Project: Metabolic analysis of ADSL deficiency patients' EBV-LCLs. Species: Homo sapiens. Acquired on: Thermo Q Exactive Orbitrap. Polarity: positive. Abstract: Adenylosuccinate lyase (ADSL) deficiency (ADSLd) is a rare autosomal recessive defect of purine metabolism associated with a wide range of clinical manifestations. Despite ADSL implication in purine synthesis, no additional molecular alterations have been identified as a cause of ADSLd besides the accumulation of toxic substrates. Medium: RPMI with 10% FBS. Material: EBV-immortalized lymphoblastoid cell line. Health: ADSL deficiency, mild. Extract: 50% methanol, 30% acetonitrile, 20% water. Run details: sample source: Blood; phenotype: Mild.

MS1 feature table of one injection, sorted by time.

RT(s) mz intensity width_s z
13 98.984 2.8e5 16 -
15 167.082 1.1e5 43 -
26 98.984 3.0e5 5 -
32 98.984 2.8e5 13 -
32 145.986 2.0e5 70 -
37 102.068 1.0e5 30 -
45 139.050 1.3e5 44 -
48 98.984 3.6e5 18 -
62 139.050 1.5e5 15 -
64 141.114 9.1e5 14 -
64 235.913 1.8e5 66 -
64 102.068 9.6e4 13 -
66 233.915 2.1e5 61 -
71 401.248 1.2e5 9 -
71 342.202 1.0e5 6 -
73 339.289 2.1e5 5 -
74 812.544 5.5e5 8 1
74 577.519 2.6e5 5 -
74 864.573 1.7e5 5 -
74 629.550 1.7e5 5 -
75 84.507 9.1e5 5 -
75 762.531 7.6e5 10 1
75 880.590 6.7e5 9 1
75 627.535 4.5e5 8 1
75 887.563 2.8e5 8 1
75 576.378 2.5e5 5 -
75 444.299 2.5e5 6 -
75 876.559 2.0e5 6 -
75 592.372 1.7e5 5 -
75 834.527 1.7e5 5 -
75 664.431 1.4e5 5 -
76 663.453 8.7e5 9 -
76 488.325 5.5e5 9 -
76 753.561 5.0e5 20 1
76 460.294 4.8e5 11 -
76 504.320 4.5e5 9 -
76 532.352 4.4e5 6 -
76 726.538 4.0e5 22 -
76 690.507 3.4e5 19 -
76 496.421 2.6e5 30 -
76 548.346 2.6e5 9 -
76 87.623 2.5e5 5 -
76 536.504 1.9e5 8 -
76 90.065 1.9e5 11 -
78 778.573 8.2e5 14 1
78 740.522 7.5e5 15 1
78 537.166 4.9e5 10 1
78 538.519 3.2e5 13 1
78 554.176 3.1e5 6 -
78 416.268 3.0e5 9 -
78 700.572 2.6e5 6 -
79 754.536 1.0e6 37 1
79 818.605 9.9e5 14 1
79 820.620 9.5e5 15 1
79 822.598 9.1e5 10 1
79 611.185 8.7e5 10 1
79 536.166 8.3e5 10 -
79 804.552 7.8e5 15 1
79 824.614 7.5e5 13 1
79 716.522 6.0e5 18 1
79 650.377 5.9e5 10 1
79 856.583 4.8e5 13 -
79 864.646 4.7e5 16 1
79 778.536 4.7e5 17 1
79 722.510 4.5e5 16 -
79 403.233 3.1e5 15 -
79 620.405 3.1e5 4 -
79 818.569 3.0e5 10 -
79 540.447 2.9e5 15 -
79 684.203 2.8e5 8 -
79 846.599 2.7e5 6 -
79 494.347 2.6e5 13 -
79 84.396 2.1e5 10 -
79 86.950 2.1e5 9 -
79 89.841 2.0e5 13 -
79 81.617 1.5e5 8 -
79 90.178 1.3e5 6 -
79 82.952 1.2e5 8 -
79 90.176 1.2e5 6 -
79 89.954 1.2e5 5 -
80 81.394 1.0e6 17 -
80 84.619 1.0e6 17 -
80 860.615 9.9e5 14 1
80 692.523 8.9e5 15 -
80 87.398 8.7e5 17 -
80 562.325 8.3e5 9 1
80 862.630 8.1e5 15 1
80 772.620 8.0e5 14 -
80 742.537 7.8e5 14 1
80 690.543 6.3e5 11 -
80 858.599 5.9e5 13 1
80 717.561 5.5e5 13 -
80 87.511 5.3e5 13 -
80 826.630 5.3e5 11 -
80 664.460 5.1e5 15 -
80 84.285 5.1e5 14 -
80 694.403 4.9e5 10 1
80 417.284 4.8e5 11 -
80 764.558 4.4e5 13 1
80 87.509 3.9e5 17 -
